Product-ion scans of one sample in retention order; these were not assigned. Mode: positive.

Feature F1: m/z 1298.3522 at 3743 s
ProductMz    I(rel)
341.0167     18
357.1284     27
370.1623     8
432.1038     22
505.8584     15
516.5763     17
552.9354     10
589.4464     9
612.3478     11
653.3735     20
667.1953     26
670.3962     6
672.6353     9
753.9686     21
823.6185     9
824.6053     9
825.3813     10
840.6361     28
878.1250     14
884.2469     24
965.4474     17
1036.8313    19
1092.9915    30
1157.5811    16
1158.9915    18
1180.1592    14
1236.1605    13
1238.0756    21
1240.5901    30
1242.5870    18
1247.4093    20
1249.2355    32
1254.6759    31
1263.3943    75
1280.3401    100
1280.9761    40

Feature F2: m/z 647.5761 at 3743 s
ProductMz    I(rel)
271.3131     3
289.2787     9
341.3549     26
363.2701     11
389.3924     3
390.2966     7
591.5120     3
612.6014     4
629.5775     61
630.6531     100

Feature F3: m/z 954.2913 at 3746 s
ProductMz    I(rel)
223.0615     11
237.0775     100
238.0775     26
239.0744     20
311.0933     4
322.8863     4
567.4335     3
694.0281     3
849.5418     3
948.1098     3

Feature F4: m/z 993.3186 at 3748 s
ProductMz    I(rel)
286.2688     11
294.2538     11
358.2836     14
360.0941     13
384.3392     27
386.2991     81
431.4162     10
522.5093     19
604.4817     10
610.0773     11
611.5173     31
633.2783     18
653.3558     16
700.5640     15
720.8060     26
754.7719     19
764.5752     20
790.9082     28
794.7805     39
809.6672     52
810.8103     31
812.6991     22
822.9432     12
850.8662     36
861.5262     14
905.1237     27
927.6826     34
928.9584     19
932.2777     10
933.6501     49
934.8989     12
958.1182     26
960.6289     13
974.9556     22
975.7932     100
976.6053     10

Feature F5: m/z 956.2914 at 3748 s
ProductMz    I(rel)
94.1323      5
99.9843      6
105.0037     7
106.8932     7
113.1195     8
146.0098     7
160.0703     6
208.0292     7
237.0777     100
238.0783     36
239.0741     36
289.2307     7
358.7266     7
361.3844     7
440.1865     6
508.5937     7
543.4398     9
658.5953     7
703.3536     8
794.8093     8
821.4431     7
833.9976     7

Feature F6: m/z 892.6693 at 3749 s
ProductMz    I(rel)
183.9727     100
184.9454     17
236.9911     11
238.0724     4
577.6150     3
708.0608     3
708.6980     26
811.7935     4
816.1976     8
834.6909     6
835.7084     7
875.9156     3

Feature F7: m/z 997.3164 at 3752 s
ProductMz    I(rel)
222.1745     7
316.0981     3
344.1787     4
367.1088     5
389.3818     7
398.3634     4
415.5080     6
451.5304     3
549.3588     3
579.7183     6
585.3549     6
600.3657     7
625.7911     4
637.9474     5
672.5378     5
684.5411     5
788.2135     10
796.9221     5
813.6666     100
814.7849     93
843.8636     5
870.7100     6
919.8035     3
924.4288     4
935.8357     10
963.0537     6
964.1519     7
967.8303     5
978.7992     7
979.7776     8

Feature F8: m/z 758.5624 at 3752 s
ProductMz    I(rel)
184.0078     56
220.9729     4
280.9782     89
298.9606     5
340.9774     18
355.0193     15
415.0536     8
429.0516     51
503.0640     100
504.0182     3
617.6067     10
740.9108     5

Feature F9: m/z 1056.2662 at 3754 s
ProductMz    I(rel)
222.9604     4
250.9501     10
265.0415     5
266.9743     29
268.8386     3
280.9551     37
285.0074     5
297.1095     8
298.9193     4
324.8901     13
341.0320     52
355.0239     100
356.3443     5
371.0689     84
429.0558     63
445.1379     72
503.2115     16
519.1912     25
593.1556     7
775.5382     4

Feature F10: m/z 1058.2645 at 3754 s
ProductMz    I(rel)
250.9584     20
265.1340     7
267.0399     54
268.0157     7
268.9532     6
281.0120     42
282.0327     16
283.0919     12
296.9177     7
299.0152     12
324.9236     11
325.9665     9
338.7386     6
341.0477     66
341.9424     23
343.0419     26
355.0833     100
356.0585     55
357.0610     56
371.1259     100
372.1100     39
373.1346     45
414.9921     14
416.9570     7
429.0364     78
430.0724     22
431.1289     32
445.0852     75
446.0741     32
447.1953     49
497.3909     7
503.9262     10
519.1809     27
520.0923     12
521.1581     19
678.5703     11

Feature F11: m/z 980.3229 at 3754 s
ProductMz    I(rel)
267.0170     15
290.1996     12
341.3154     12
344.1137     11
345.2392     11
372.2019     35
376.2446     11
396.2073     13
398.2637     24
402.3954     23
404.4232     19
424.3393     11
428.3430     16
603.6807     13
607.2699     11
621.4887     13
655.8967     13
658.6963     17
666.6278     10
697.6710     26
700.4291     24
751.6755     13
771.0681     36
779.8427     18
797.7638     15
801.2207     100
836.7129     17
857.3226     12
900.9968     11
903.5142     60
919.9001     15
931.4530     21
934.6879     17
948.5453     19
962.6907     81
963.6917     12

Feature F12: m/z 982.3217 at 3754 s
ProductMz    I(rel)
222.8606     20
237.1091     100
311.1666     32
341.0534     15
343.0837     31
355.0406     62
385.3860     21
400.9180     16
403.1927     17
415.0318     50
429.2160     42
431.2174     14
459.3235     17
488.9928     35
503.0710     33
505.2449     28
519.0999     50
562.8496     21
593.1536     63
624.5773     24
640.9570     18
646.0028     22
657.9166     15
667.1097     30
727.1266     27
787.0348     34
788.6254     18
803.0138     27
820.8265     24
873.2845     16
875.1117     17
902.7770     17
905.2098     41
933.1368     60
950.8706     23
964.0609     24

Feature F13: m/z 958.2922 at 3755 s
ProductMz    I(rel)
237.0172     5
239.0522     5
685.1699     3
907.5237     5
908.3989     11
909.2122     100

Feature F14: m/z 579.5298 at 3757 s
ProductMz    I(rel)
123.0461     4
125.0525     2
137.0448     5
151.1297     3
165.0905     2
179.1691     1
221.2075     3
239.1635     27
249.1828     5
267.2143     23
295.2527     1
297.3350     1
323.3344     1
579.5219     100

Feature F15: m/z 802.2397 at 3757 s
ProductMz    I(rel)
184.0121     100
184.9688     9
638.6405     4
639.6836     24
659.7175     4
660.6261     70
661.6776     13
678.7258     5
783.7115     8

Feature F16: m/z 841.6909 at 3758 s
ProductMz    I(rel)
184.0754     100
185.1191     22
186.0052     6
530.5964     4
655.7385     3
656.6357     80
698.4836     5
700.7760     5
734.3090     4
741.6029     4
782.5774     17
797.6821     3
811.2766     3
823.6829     28

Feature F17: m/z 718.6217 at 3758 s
ProductMz    I(rel)
183.9898     100
418.3569     3
419.3403     4
421.3813     6
478.4505     7
577.5536     40
599.5896     6
683.5978     9
700.6140     7
701.6237     77

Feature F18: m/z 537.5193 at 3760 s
ProductMz    I(rel)
99.0569      12
113.1336     7
123.1117     7
125.1308     3
127.1423     19
141.1205     21
151.0962     3
155.0957     15
165.1565     4
169.1458     18
221.1732     6
225.1552     40
239.1704     16
257.2501     7
263.1670     27
281.1972     100
282.0516     6
297.2502     35
504.0798     10
520.0375     41
521.0273     3

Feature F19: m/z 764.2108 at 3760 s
ProductMz    I(rel)
149.0439     9
151.0406     6
167.0544     3
184.0720     100
185.0754     15
221.0823     3
223.0793     4
227.0381     4
281.0504     4
283.0461     7
284.0465     4
299.0601     5
300.0602     6
301.0569     13
302.0573     7
303.0546     6
357.0655     5
358.0652     3
359.0633     3
360.0299     3
361.0242     10
362.0238     5
363.0214     7
417.0304     5
418.0319     6
419.0305     8
433.0803     3

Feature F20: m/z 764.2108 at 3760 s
ProductMz    I(rel)
183.9608     94
185.0233     17
185.9951     7
281.0027     26
281.9969     37
282.9990     87
283.9336     42
284.9597     46
286.0754     11
286.9806     6
343.0124     15
343.9675     9
345.0669     10
346.1194     5
357.0661     10
358.0870     9
359.0977     9
360.0260     5
417.0728     6
419.0447     6
430.1665     5
431.1098     31
432.0619     38
433.0939     65
434.1152     20
435.0740     12
503.8665     5
505.0422     33
506.0826     39
507.0707     100
508.0547     51
509.0847     50
525.4390     6
623.5122     33
746.4371     6
747.2069     12

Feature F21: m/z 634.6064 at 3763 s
ProductMz    I(rel)
317.2385     5
391.2638     4
392.2941     7
393.3111     9
394.3200     5
616.5541     100
617.4848     5

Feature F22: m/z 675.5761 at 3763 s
ProductMz    I(rel)
203.1380     4
204.1593     3
217.1912     3
218.1814     4
297.2211     7
298.3089     9
299.2492     5
315.2447     20
316.2653     37
317.2230     19
341.2865     24
342.2895     41
343.2759     26
371.3306     4
372.3835     5
373.2970     4
389.2714     12
390.2867     27
391.2876     19
656.7150     4
657.6329     100
658.4693     5

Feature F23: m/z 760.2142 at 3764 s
ProductMz    I(rel)
149.0438     79
151.0407     12
167.0544     29
184.0720     48
221.0830     38
222.0839     10
223.0779     9
225.0412     40
226.0413     8
239.0935     26
240.0942     6
281.0493     50
282.0500     19
283.0464     19
285.0072     13
287.0049     7
299.0597     100
300.0603     35
301.0572     50
341.0157     20
342.0174     10
343.0143     16
344.9738     16
345.9733     8
346.9717     10
355.0675     28
356.0685     9
357.0656     20
359.0261     58
360.0268     26
361.0244     43
415.0344     28
416.0345     21
417.0325     39
429.0861     9
431.0824     10

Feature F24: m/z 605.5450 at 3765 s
ProductMz    I(rel)
135.0680     3
137.0481     3
149.0701     2
151.0707     2
163.1470     2
165.1064     3
179.1746     2
221.2474     2
239.1640     15
247.1749     2
265.2055     11
267.3210     4
275.2146     9
289.1835     3
293.2274     57
297.2253     2
313.2376     8
321.2621     4
331.3445     3
341.1448     3
349.2573     19
365.4008     2
513.5724     3
531.5336     7
586.6829     4
587.6524     9
605.5528     100

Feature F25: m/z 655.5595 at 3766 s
ProductMz    I(rel)
185.0599     9
215.0697     6
227.1010     5
267.2332     7
269.1392     11
270.2401     8
283.2755     6
293.1432     16
294.1450     19
297.1800     22
298.2872     20
311.1920     48
312.1994     48
315.2357     23
316.2160     14
341.2792     26
342.2545     27
356.2221     8
357.3262     6
371.2708     22
372.3747     22
382.2643     7
383.3300     9
385.2448     18
386.1977     22
387.2323     16
388.2900     18
411.3571     5
468.4184     8
469.4849     9
551.5804     5
564.6003     21
582.5674     9
600.6425     10
638.5509     100
639.5570     9

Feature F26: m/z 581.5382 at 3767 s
ProductMz    I(rel)
123.0446     8
124.0869     5
137.0742     9
138.1413     3
151.1441     5
152.1719     3
166.1173     4
222.1664     3
239.1526     37
240.1613     41
241.2220     18
249.2008     6
250.2934     5
257.2923     3
267.1985     26
268.2122     27
269.2675     21
297.2339     3
313.2235     63
563.5090     100
564.3018     5

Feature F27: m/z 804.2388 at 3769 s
ProductMz    I(rel)
184.0020     100
185.0241     16
185.9419     5
355.0047     4
371.1792     3
420.2853     7
505.3564     3
605.5826     6
619.6341     8
620.6364     3
621.5491     6
634.6249     4
662.6088     7
663.6317     7
679.5934     10
680.5770     3
681.5934     3
727.0662     4
744.5104     22
745.5034     35
760.4938     5
761.5280     10
785.6215     13
786.6511     17
787.7334     4

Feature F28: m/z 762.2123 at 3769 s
ProductMz    I(rel)
124.9987     3
149.0439     21
150.0430     3
151.0402     5
167.0549     5
184.0720     100
185.0754     6
221.0824     9
223.0787     5
225.0413     9
226.0430     4
227.0371     5
239.0932     5
281.0481     8
282.0503     5
283.0467     11
285.0067     3
299.0594     17
300.0603     13
301.0568     18
302.0577     7
343.0141     7
344.9705     3
345.9738     3
346.9696     6
356.0692     5
357.0654     10
358.0680     3
359.0283     7
360.0267     8
361.0229     19
362.0241     6
363.0212     7
417.0316     11
418.0333     5
419.0290     5

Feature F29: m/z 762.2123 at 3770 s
ProductMz    I(rel)
184.0389     74
185.0779     8
221.0607     4
223.1471     4
268.9868     4
281.0382     60
282.1215     53
283.0287     100
284.0848     30
285.0233     19
301.0675     6
341.0691     6
341.9976     7
343.0100     23
344.0815     10
345.0566     7
355.1392     5
356.0941     7
357.0688     14
358.0374     7
359.1833     7
417.0882     6
419.0894     5
429.0548     16
430.0808     27
431.1392     68
432.2050     35
433.1721     38
503.1271     12
504.1213     23
505.1277     90
506.1013     65
507.0733     93
507.7325     5
745.1964     9

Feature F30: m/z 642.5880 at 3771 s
ProductMz    I(rel)
262.3001     49
264.3140     6
265.2347     3
280.3135     4
313.2523     9
314.2777     17
315.3431     8
339.3796     7
340.2600     16
341.2810     19
342.2741     20
343.3401     13
367.3402     5
368.3889     14
369.3629     18
383.3044     22
397.4185     15
411.3709     7
425.3773     23
439.4166     10
453.4245     81
467.4599     7
481.5146     5
579.6692     7
607.5546     86
612.6633     10
624.6204     100
625.5959     95

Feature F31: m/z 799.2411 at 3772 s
ProductMz    I(rel)
184.0347     100
264.1877     4
266.2968     8
571.4774     4
599.5568     13
615.7864     6
616.6289     4
617.7086     14
618.7113     19
619.7780     9
636.7958     7
657.6122     19
658.6760     20
715.7476     3
739.6350     44
740.5291     15
756.5273     5
764.4059     3
781.6578     27

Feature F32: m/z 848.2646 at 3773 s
ProductMz    I(rel)
184.0595     5
206.9348     8
237.0035     100
281.0287     7
311.0036     15
355.0722     12
371.0060     10
385.0666     4
429.0842     9
445.1343     8
459.0921     5
503.1458     4
519.1768     4
707.6738     10
741.1735     6
788.6139     5
789.5592     6
805.6617     4
829.2042     7

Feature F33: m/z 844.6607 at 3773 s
ProductMz    I(rel)
184.0247     100
184.9930     22
185.9711     7
659.6196     36
682.7830     5
785.6161     5
826.7266     6

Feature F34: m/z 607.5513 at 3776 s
ProductMz    I(rel)
135.0629     10
136.1094     4
137.1259     9
149.0539     8
150.1425     5
151.1366     9
163.0553     5
165.1680     9
239.2531     6
240.2642     6
247.2461     24
248.1992     24
249.2125     17
250.2097     7
251.2793     4
265.1825     78
266.2131     100
267.2196     61
268.1940     32
269.2749     10
293.2773     12
294.2363     16
295.3259     7
321.2009     11
322.2237     22
323.2618     9
326.3318     4
341.3165     17
342.3150     30
343.3848     12
350.3653     7
351.3835     6
532.5057     8
533.5415     13
551.3648     14
589.5360     4

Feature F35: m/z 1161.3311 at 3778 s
ProductMz    I(rel)
267.0385     18
281.0781     15
281.9676     3
341.0469     10
341.9532     4
343.0152     4
354.9785     26
356.1086     12
357.2128     13
371.2863     5
372.2003     4
373.1886     4
429.0582     36
429.9927     19
431.0664     17
445.1014     15
446.1365     4
503.0674     17
504.1140     3
505.2142     13
519.0903     3
521.3505     3
576.7592     4
579.1306     5
653.1481     5
1097.2114    5
1111.4133    5
1113.1096    100
1113.8312    6
1127.1545    27

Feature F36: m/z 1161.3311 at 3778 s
ProductMz    I(rel)
267.0377     10
280.9738     16
282.0249     6
325.1353     5
325.9678     10
328.0110     3
341.0391     13
341.9854     8
355.1445     47
356.0550     28
371.1147     4
372.1328     4
416.0083     5
429.0754     52
430.0452     42
445.1912     11
446.1424     9
503.0990     25
504.2640     12
520.0227     5
577.1646     4
578.1770     8
652.1410     6
990.1384     3
1095.6511    4
1111.4429    30
1112.2554    100
1125.5200    6
1126.4062    39

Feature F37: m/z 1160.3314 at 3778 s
ProductMz    I(rel)
249.0667     3
250.9691     7
267.0005     8
281.0031     18
324.9271     9
341.0538     18
355.0172     75
371.1390     18
415.1121     5
429.0437     100
445.1699     8
503.0389     26
577.2925     4
651.1530     10
1095.1979    6
1109.7933    8
1111.1506    87
1112.0862    4
1125.2106    33
1142.9181    3

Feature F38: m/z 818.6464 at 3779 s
ProductMz    I(rel)
184.0159     100
184.9654     29
186.0149     11
633.7421     5
800.7756     7

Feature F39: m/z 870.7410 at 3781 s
ProductMz    I(rel)
124.9992     6
184.0721     100
185.0753     11
186.0760     7
264.2669     35
282.2774     3

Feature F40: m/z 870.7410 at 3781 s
ProductMz    I(rel)
632.6224     17
650.6508     14
685.6045     19
794.7030     100
795.5011     3
812.6698     51

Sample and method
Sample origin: Mus musculus
Strain: C57BL/6J
Method: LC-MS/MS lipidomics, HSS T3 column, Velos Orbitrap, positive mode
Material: lung
Title: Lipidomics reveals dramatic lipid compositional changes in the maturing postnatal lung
